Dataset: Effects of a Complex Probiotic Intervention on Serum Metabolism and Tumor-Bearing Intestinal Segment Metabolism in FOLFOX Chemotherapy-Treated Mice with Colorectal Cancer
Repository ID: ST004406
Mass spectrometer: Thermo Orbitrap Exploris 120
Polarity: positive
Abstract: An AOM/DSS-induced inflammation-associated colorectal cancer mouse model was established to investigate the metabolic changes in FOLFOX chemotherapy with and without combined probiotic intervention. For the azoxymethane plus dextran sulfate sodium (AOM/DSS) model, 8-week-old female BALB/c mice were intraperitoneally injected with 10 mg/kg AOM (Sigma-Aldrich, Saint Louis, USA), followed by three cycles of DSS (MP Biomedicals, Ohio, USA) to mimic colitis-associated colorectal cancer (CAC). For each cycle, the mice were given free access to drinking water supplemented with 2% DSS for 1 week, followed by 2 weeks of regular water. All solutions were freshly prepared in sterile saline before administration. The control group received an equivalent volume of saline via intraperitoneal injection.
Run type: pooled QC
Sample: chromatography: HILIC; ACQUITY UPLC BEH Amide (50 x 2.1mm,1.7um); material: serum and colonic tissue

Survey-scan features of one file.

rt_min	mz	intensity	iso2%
1.21	286.044	1.8e5	-
1.21	723.532	1.6e5	-
1.21	548.066	1.4e5	-
1.21	124.040	1.3e5	-
1.22	552.060	2.6e6	-
1.22	716.062	2.6e6	-
1.22	499.057	2.5e6	75
1.22	873.075	1.9e6	-
1.22	497.060	1.9e6	-
1.22	872.076	1.7e6	-
1.22	442.060	1.6e6	-
1.22	605.062	1.1e6	106
1.22	450.048	1.1e6	-
1.22	658.067	1.1e6	-
1.22	389.056	9.1e5	-
1.22	503.051	8.8e5	-
1.22	662.061	8.6e5	-
1.22	79.674	8.4e5	-
1.22	78.786	8.3e5	-
1.22	870.079	8.2e5	-
1.22	1114.585	7.9e5	57
1.22	609.056	6.5e5	-
1.22	447.052	5.6e5	-
1.22	815.079	5.5e5	-
1.22	825.064	5.1e5	-
1.22	979.082	5.0e5	-
1.22	419.552	4.9e5	-
1.22	978.084	4.6e5	-
1.22	1035.079	4.5e5	-
1.22	399.162	3.9e5	-
1.22	397.045	3.8e5	-
1.22	549.065	3.3e5	-
1.22	1031.086	3.1e5	-
1.22	875.572	2.8e5	-
1.22	713.568	2.8e5	-
1.22	827.061	2.7e5	-
1.22	879.067	2.4e5	-
1.22	552.560	2.4e5	-
1.22	421.549	2.4e5	-
1.22	416.556	2.3e5	-
1.22	1118.579	2.2e5	-
1.22	871.577	2.1e5	-
1.22	877.565	1.8e5	-
1.22	909.409	1.8e5	-
1.22	1115.082	1.8e5	-
1.22	310.550	1.7e5	-
1.22	551.561	1.7e5	-
1.22	868.082	1.6e5	-
1.22	1113.087	1.5e5	-
1.22	512.415	1.4e5	-
1.22	710.571	1.4e5	-
1.22	926.081	1.4e5	-
1.22	741.985	1.2e5	-
1.22	925.080	1.2e5	-
1.24	1190.096	3.6e6	-
1.24	448.051	2.9e6	-
1.24	553.059	2.6e6	-
1.24	721.055	2.5e6	-
1.24	874.074	2.4e6	64
1.24	554.057	2.3e6	37
1.24	391.053	2.2e6	-
1.24	393.050	2.1e6	-
1.24	79.230	2.0e6	-
1.24	551.062	1.9e6	-
1.24	819.073	1.7e6	-
1.24	1188.100	1.6e6	-
1.24	821.070	1.5e6	69
1.24	344.041	1.3e6	-
1.24	817.076	1.2e6	-
1.24	550.063	1.2e6	-
1.24	1195.090	1.1e6	-
1.24	339.047	8.1e5	-
1.24	1113.587	7.0e5	-
1.24	445.055	6.8e5	-
1.24	980.080	6.7e5	-
1.24	718.022	5.9e5	-
1.24	1186.103	5.0e5	-
1.24	418.553	4.6e5	-
1.24	211.071	3.8e5	-
1.24	420.551	3.6e5	-
1.24	79.896	3.3e5	-
1.24	873.575	3.2e5	-
1.24	714.566	3.1e5	50
1.24	874.574	2.9e5	-
1.24	712.569	2.9e5	-
1.24	311.549	2.7e5	-
1.24	553.559	2.5e5	-
1.24	365.550	2.5e5	-
1.24	471.557	2.5e5	-
1.24	654.072	2.1e5	-
1.24	364.552	2.0e5	-
1.24	601.070	2.0e5	-
1.24	562.525	1.9e5	-
1.24	563.524	1.9e5	-
1.24	554.557	1.9e5	-
1.24	78.564	1.9e5	-
1.24	394.048	1.8e5	-
1.24	658.511	1.7e5	-
1.24	132.677	1.7e5	-
1.24	1039.073	1.6e5	-
1.24	132.455	1.6e5	-
1.24	143.064	1.4e5	-
1.24	313.546	1.4e5	-
1.24	86.071	1.4e5	-
1.24	724.013	1.4e5	-
1.24	506.324	1.1e5	-
1.24	89.738	9.3e4	-
1.25	181.037	2.7e6	-
1.25	232.043	7.5e5	-
1.25	982.077	6.3e5	60
1.25	230.046	5.7e5	-
1.25	182.103	5.0e5	-
1.25	343.006	5.0e5	-
1.25	234.040	3.7e5	-
1.25	183.035	3.5e5	-
1.25	869.080	2.8e5	-
1.25	715.146	2.7e5	-
1.25	105.090	2.7e5	-
1.25	312.547	2.7e5	-
1.25	269.074	2.6e5	-
1.25	141.067	2.5e5	-
1.25	449.048	2.0e5	-
1.25	196.067	2.0e5	-
1.25	343.041	1.7e5	-
1.25	199.970	1.5e5	-
1.25	367.547	1.5e5	-
1.25	1086.750	1.5e5	-
1.25	207.072	1.5e5	-
1.25	555.555	1.4e5	-
1.25	71.037	1.4e5	-
1.25	178.040	1.4e5	-
1.26	115.063	2.2e6	-
1.26	660.064	1.1e6	-
1.26	181.053	7.9e5	-
1.26	777.590	7.1e5	-
1.26	341.044	4.5e5	-
1.26	88.064	3.3e5	-
1.26	366.082	2.7e5	-
1.26	341.009	2.6e5	-
1.26	977.085	2.5e5	-
1.26	346.038	1.8e5	-
1.26	981.411	1.7e5	-
1.26	980.745	1.6e5	-
1.26	249.070	1.5e5	-
1.26	72.044	1.3e5	-
1.26	147.055	1.1e5	-
1.27	138.043	1.1e6	-
1.27	136.048	6.4e5	-
1.27	268.104	5.9e5	-
1.27	878.068	5.5e5	-
1.27	1111.591	5.0e5	-
1.27	273.084	3.5e5	-
1.27	1034.081	3.4e5	-
1.27	1088.082	2.2e5	-
1.27	927.076	2.1e5	-
1.27	714.998	1.8e5	-
1.27	392.051	1.8e5	-
1.27	722.054	1.7e5	-
1.27	98.096	1.6e5	-
1.27	1038.076	1.3e5	-
1.27	163.042	1.2e5	-
1.27	188.082	1.2e5	-
1.27	161.059	1.2e5	-
1.27	139.123	1.0e5	-
1.27	80.118	9.7e4	-
1.28	159.028	3.2e5	-
1.28	152.022	2.6e5	-
1.28	1189.098	2.5e5	-
1.28	686.202	2.0e5	-
1.28	711.569	1.9e5	-
1.28	997.748	1.6e5	-
1.28	366.549	1.6e5	-
1.28	1117.077	1.6e5	-
1.28	132.899	1.5e5	-
1.28	1069.749	1.4e5	-
1.28	880.065	1.4e5	-
1.28	177.040	1.3e5	-
1.28	179.037	1.3e5	-
1.29	343.296	3.0e5	-
1.29	979.413	2.3e5	-
1.29	371.167	2.2e5	-
1.29	820.072	2.0e5	-
1.29	1086.087	1.9e5	-
1.29	976.085	1.5e5	-
1.29	1109.592	1.5e5	-
1.30	985.072	1.9e5	-
1.30	1088.749	1.3e5	-
1.30	307.108	1.3e5	-
1.30	180.037	1.3e5	-
1.30	89.962	9.3e4	-
1.31	112.050	6.8e5	-
1.31	259.092	3.9e5	-
1.31	1030.088	1.9e5	-
1.31	1116.081	1.5e5	-
1.31	186.944	1.3e5	-
1.31	981.577	1.3e5	-
1.31	813.082	1.1e5	-
1.31	911.406	9.4e4	-
1.32	223.071	1.9e5	-
1.32	132.233	9.1e4	-
1.34	258.108	4.2e5	-
1.34	910.074	1.7e5	-
1.34	666.055	1.6e5	-
1.34	999.743	1.2e5	-
1.34	150.076	1.1e5	-
1.34	1039.075	9.1e4	-
1.34	288.041	8.8e4	-
1.35	263.103	6.3e5	-
1.35	143.081	1.6e5	-
1.35	455.392	1.6e5	-
1.35	313.545	1.5e5	-
1.35	142.086	1.0e5	-
1.35	371.101	9.5e4	-
1.36	456.405	1.1e5	-
1.37	622.408	1.6e5	-
1.37	157.076	1.2e5	-
1.37	1193.589	1.1e5	-
1.38	1114.086	1.6e5	-
1.38	472.342	1.5e5	-
1.38	1089.414	1.3e5	-
1.38	908.743	1.2e5	-
1.38	121.032	9.5e4	-
1.39	454.389	5.3e5	-
1.39	244.191	1.9e5	-
1.39	231.088	1.5e5	-
1.39	170.970	1.4e5	-
1.39	283.175	9.3e4	-
1.39	144.102	7.0e4	-
1.40	113.046	8.5e4	-
1.41	158.117	7.3e5	-
1.41	982.574	9.5e4	-
1.41	89.071	7.9e4	-
1.41	367.548	7.9e4	-
1.42	448.342	2.8e6	-
1.42	452.373	3.3e5	-
1.42	450.358	2.4e5	-
1.42	819.738	9.7e4	-
1.42	996.416	9.0e4	-
1.44	204.086	1.3e5	-
1.44	820.405	1.2e5	-
1.45	226.082	1.6e6	-
1.45	999.080	1.5e5	-
1.45	430.380	1.3e5	-
1.45	183.051	1.2e5	-
1.45	179.064	8.7e4	-
1.45	280.162	6.8e4	-
1.46	449.346	8.1e5	-
1.46	776.578	7.4e5	-
1.46	440.373	1.2e5	-
1.46	907.412	9.7e4	-
1.46	1068.418	9.0e4	-
1.46	482.324	8.8e4	-
1.46	391.284	7.9e4	-
1.47	594.376	2.3e5	-
1.47	818.408	7.7e4	-
1.48	104.107	1.7e5	-
1.49	428.374	1.8e6	-
1.49	775.575	1.4e6	-
1.50	446.326	3.0e5	-
1.50	290.129	1.6e5	-
1.50	273.102	1.5e5	-
1.50	870.591	9.6e4	-
1.50	981.584	7.7e4	-
1.50	925.081	7.5e4	-
1.51	198.062	3.5e5	-
1.51	176.078	2.8e5	-
1.51	807.563	2.3e5	-
1.51	181.033	1.8e5	-
1.51	88.050	1.0e5	-
1.51	595.380	8.9e4	-
1.51	89.034	7.1e4	-
1.52	803.606	3.5e6	-
1.52	116.045	1.2e6	-
1.52	831.637	6.2e5	-
1.52	203.015	3.2e5	-
1.52	89.290	1.5e5	-
1.52	608.390	1.3e5	-
1.52	73.040	1.1e5	-
1.53	90.410	1.4e6	-
1.53	90.186	5.3e5	-
1.53	414.358	3.2e5	-
1.53	412.342	1.9e5	-
1.53	447.330	9.9e4	-
1.55	833.652	9.2e5	-
1.55	423.330	2.1e5	-
1.55	801.589	2.0e5	-
1.55	827.602	1.7e5	-
1.55	839.700	1.5e5	-
1.55	277.216	1.3e5	-
1.55	89.402	7.9e4	-
1.56	166.072	2.0e6	-
1.56	116.107	4.6e5	-
1.56	89.514	4.3e5	-
1.56	791.606	2.4e5	-
1.56	89.625	2.1e5	-
1.56	841.715	9.8e4	-
1.56	909.411	9.4e4	-
1.56	829.676	7.6e4	-
1.57	90.521	9.7e5	-
1.57	89.738	7.7e5	-
1.57	779.606	6.4e5	-
1.57	89.849	3.7e5	-
1.57	829.620	3.3e5	-
1.57	910.074	1.6e5	-
1.57	759.222	9.5e4	-
1.57	1085.419	7.6e4	-
1.58	422.327	6.1e5	-
1.58	827.702	5.1e5	-
1.58	813.605	2.1e5	-
1.58	205.086	1.3e5	-
1.58	711.569	1.0e5	-
1.58	120.065	9.2e4	-
1.59	835.666	1.2e6	19
1.59	271.092	6.2e5	-
1.59	155.054	2.3e5	-
1.59	825.685	1.8e5	-
1.59	908.081	1.3e5	-
1.59	1116.082	1.2e5	-
1.59	126.066	9.9e4	-
1.59	301.139	8.0e4	-
1.60	102.128	3.1e6	-
1.60	810.654	1.4e6	-
1.60	133.072	9.8e5	-
1.60	793.622	4.9e5	20
1.60	90.066	2.0e5	-
1.60	731.400	1.1e5	-
1.60	724.013	9.0e4	-
1.60	157.076	7.1e4	-
1.61	90.410	2.3e6	-
1.61	90.521	1.2e6	-
1.61	90.186	9.6e5	-
1.61	90.633	2.4e5	-
1.61	821.652	1.4e5	-
1.61	996.415	1.2e5	-
1.61	814.607	1.0e5	-
1.61	1069.083	9.6e4	-
1.61	743.548	7.9e4	-
1.61	307.107	7.5e4	-
1.62	90.297	4.8e5	-
1.62	88.853	2.0e5	-
1.62	705.671	1.3e5	-
1.62	822.069	1.2e5	-
1.62	826.687	1.0e5	-
1.62	88.964	9.5e4	-
1.63	394.295	9.2e5	-
1.63	803.692	2.4e5	-
1.63	720.609	1.1e5	-
1.63	78.622	8.6e4	-
1.65	396.311	1.9e6	-
1.65	386.327	3.0e5	-
1.65	1113.086	1.4e5	-
1.65	366.548	1.2e5	-
1.65	144.102	1.1e5	-
1.66	130.065	6.5e5	-
1.66	1038.078	1.2e5	-
1.66	997.080	1.1e5	-
1.67	78.175	1.7e6	-
1.67	88.112	2.0e5	-
1.67	1069.751	9.7e4	-
1.68	98.096	9.6e4	-
1.69	78.287	2.6e6	-
1.69	139.050	8.0e5	-
1.69	168.032	6.1e5	-
1.69	166.086	5.7e5	-
1.69	126.022	5.7e5	-
1.69	121.039	2.6e5	-
1.70	76.039	2.0e6	-
1.70	77.951	1.6e6	-
1.70	112.050	1.4e6	-
1.70	159.076	1.4e6	-
1.70	797.653	8.2e5	-
1.70	128.070	5.2e5	-
1.70	84.081	4.9e5	-
1.70	739.990	4.8e5	-
1.70	87.295	4.4e5	-
1.70	312.130	2.5e5	-
1.70	87.071	1.9e5	-
1.71	81.401	3.6e6	-
1.71	801.681	2.7e6	-
1.71	743.605	2.2e6	-
1.71	782.568	1.6e6	-
1.71	773.652	1.6e6	-
1.71	806.571	1.5e6	-
1.71	733.994	1.3e6	-
1.71	835.665	1.3e6	-
1.71	677.561	1.3e6	-
1.71	166.072	1.2e6	-
1.71	781.621	1.2e6	-
1.71	118.032	1.2e6	-
1.71	115.086	1.1e6	-
1.71	735.995	1.1e6	-
1.71	771.639	1.1e6	-
1.71	358.295	9.8e5	-
1.71	737.991	8.1e5	-
1.71	392.279	7.9e5	-
1.71	580.362	7.4e5	-
1.71	834.597	7.1e5	-
1.71	730.000	6.0e5	-
1.71	808.583	5.8e5	-
1.71	203.081	5.8e5	-
